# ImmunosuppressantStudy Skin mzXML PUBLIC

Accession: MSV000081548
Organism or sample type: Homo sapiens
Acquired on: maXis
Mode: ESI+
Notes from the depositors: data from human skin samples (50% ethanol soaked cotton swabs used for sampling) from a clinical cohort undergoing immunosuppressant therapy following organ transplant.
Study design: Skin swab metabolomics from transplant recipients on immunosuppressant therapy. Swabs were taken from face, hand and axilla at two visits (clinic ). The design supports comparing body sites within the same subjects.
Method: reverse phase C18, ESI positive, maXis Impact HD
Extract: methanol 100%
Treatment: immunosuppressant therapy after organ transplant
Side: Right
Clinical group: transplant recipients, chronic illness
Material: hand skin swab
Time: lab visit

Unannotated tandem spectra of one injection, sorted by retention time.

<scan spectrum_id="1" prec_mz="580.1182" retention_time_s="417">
<mzs>283.2640 311.2966 133.0862 284.2668 177.1129 397.3473 377.2184 398.3550 577.4099 481.2626 175.0937 283.1785 312.2988 239.1469 348.1454 134.0881 485.2998 569.3267 441.2777 221.1353 577.3646 437.2457</mzs>
<intensities>100 83 48 36 31 28 17 16 15 13 13 13 12 11 11 10 10 10 10 10 10 9</intensities>
</scan>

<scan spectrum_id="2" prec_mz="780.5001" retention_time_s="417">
<mzs>311.2953 312.2973 133.0858 283.2630 177.1131 89.0593 166.0892 175.0944 377.2161 284.2656 613.3439 421.2452 210.1174 683.3753 313.2990 188.1028 102.0686 378.2226 437.2352 168.1083 239.1495 87.0423</mzs>
<intensities>100 27 25 18 15 12 6 6 6 5 5 5 5 5 4 4 4 4 4 4 4 4</intensities>
</scan>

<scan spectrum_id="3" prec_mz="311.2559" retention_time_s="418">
<mzs>161.0970 135.0438 162.0984 146.0731 136.0482 177.0533 109.0651 116.0685 147.0494 167.0596 92.0249 123.0797 150.0673 95.0878 107.0386 233.2264 311.2561 256.1126</mzs>
<intensities>100 84 25 15 12 9 9 7 7 7 7 7 6 6 6 6 6 5</intensities>
</scan>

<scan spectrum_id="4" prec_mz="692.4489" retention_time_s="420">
<mzs>283.2641 284.2670 133.0856 177.1120 311.2939 377.2148 312.3007 221.1388 333.1869 109.1012 166.0910 265.1664 178.1164 113.0590 283.1758 89.0584 485.2963 421.2474 327.2000</mzs>
<intensities>100 23 15 11 8 7 6 5 4 4 4 4 4 4 4 4 4 4 3</intensities>
</scan>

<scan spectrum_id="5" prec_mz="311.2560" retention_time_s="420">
<mzs>135.0442 161.0973 146.0730 162.1004 136.0481 147.0465 203.1067 134.9539 161.0302 199.1554 93.0135 107.0900 133.1052 97.0611 147.1000 195.1180 159.1153 162.0096 108.0525 163.1446 215.1546 109.1036</mzs>
<intensities>100 99 18 13 12 9 9 6 6 6 6 6 6 6 6 6 5 5 5 5 5 5</intensities>
</scan>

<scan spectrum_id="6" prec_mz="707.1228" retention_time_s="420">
<mzs>311.2946 312.2982 133.0858 177.1121 283.2621 89.0591 283.1753 221.1400 102.0675 313.3008 166.0915 144.0786 87.0432 232.1271 705.4232</mzs>
<intensities>100 24 19 13 12 8 7 7 5 5 4 4 4 3 3</intensities>
</scan>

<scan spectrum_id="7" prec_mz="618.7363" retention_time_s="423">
<mzs>283.2624 284.2675 540.0042 177.1143 89.0597 477.9867 133.0853 475.9957 558.0159 455.9846 333.1923 283.1755 499.3257 481.2699 415.9752 287.9572 377.2150 189.1097 393.9672 121.1013 285.2656 312.2964</mzs>
<intensities>100 25 16 10 9 9 8 8 7 7 5 5 5 4 4 4 4 4 4 4 4 4</intensities>
</scan>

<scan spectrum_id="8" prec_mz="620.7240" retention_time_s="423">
<mzs>283.2629 540.0051 284.2649 133.0854 177.1137 477.9868 558.0161 393.9664 415.9698 289.9433 475.9925 311.2928 89.0585 285.2627 391.9765 413.9760 377.2132 378.2186 166.0904 471.2986 530.3378 292.9214</mzs>
<intensities>100 32 26 18 17 13 11 10 9 9 8 8 6 6 6 6 6 6 6 6 6 6</intensities>
</scan>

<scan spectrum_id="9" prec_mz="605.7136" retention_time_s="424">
<mzs>283.2629 284.2681 133.0859 311.2915 89.0596 177.1136 377.2141 333.1934 95.0851 421.2370 221.1378 349.2686 199.0941 378.2179 283.1760 334.1946 144.0787</mzs>
<intensities>100 18 12 11 10 9 6 6 5 4 4 4 3 3 3 3 3</intensities>
</scan>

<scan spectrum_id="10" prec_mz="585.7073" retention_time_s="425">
<mzs>283.2637 133.0845 284.2651 277.2132 177.1130 311.2930 221.1321 377.2178 333.1441 175.0978 89.0575 199.0973 327.1974 499.3282 563.3434 166.0929 583.3785 109.0629 157.1094 102.0672 282.2485 312.2973</mzs>
<intensities>100 23 21 20 19 17 9 9 8 8 8 8 7 6 6 5 5 5 5 5 5 5</intensities>
</scan>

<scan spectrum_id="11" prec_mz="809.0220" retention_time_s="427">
<mzs>283.2632 284.2670 133.0864 311.2932 177.1137 377.2118 89.0576 221.1404</mzs>
<intensities>100 16 8 6 5 4 4 3</intensities>
</scan>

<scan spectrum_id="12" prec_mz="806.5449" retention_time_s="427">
<mzs>283.2631 284.2667 177.1127 133.0859 89.0585 311.2941 327.2909 221.1405 265.1664 803.4878 312.2963 134.0881 184.0775 210.1144 377.2143 481.2579 353.2660 393.1997 285.2743 87.0440 591.3386 117.0953</mzs>
<intensities>100 21 15 12 10 8 5 5 5 5 5 4 4 4 4 3 3 3 3 3 3 3</intensities>
</scan>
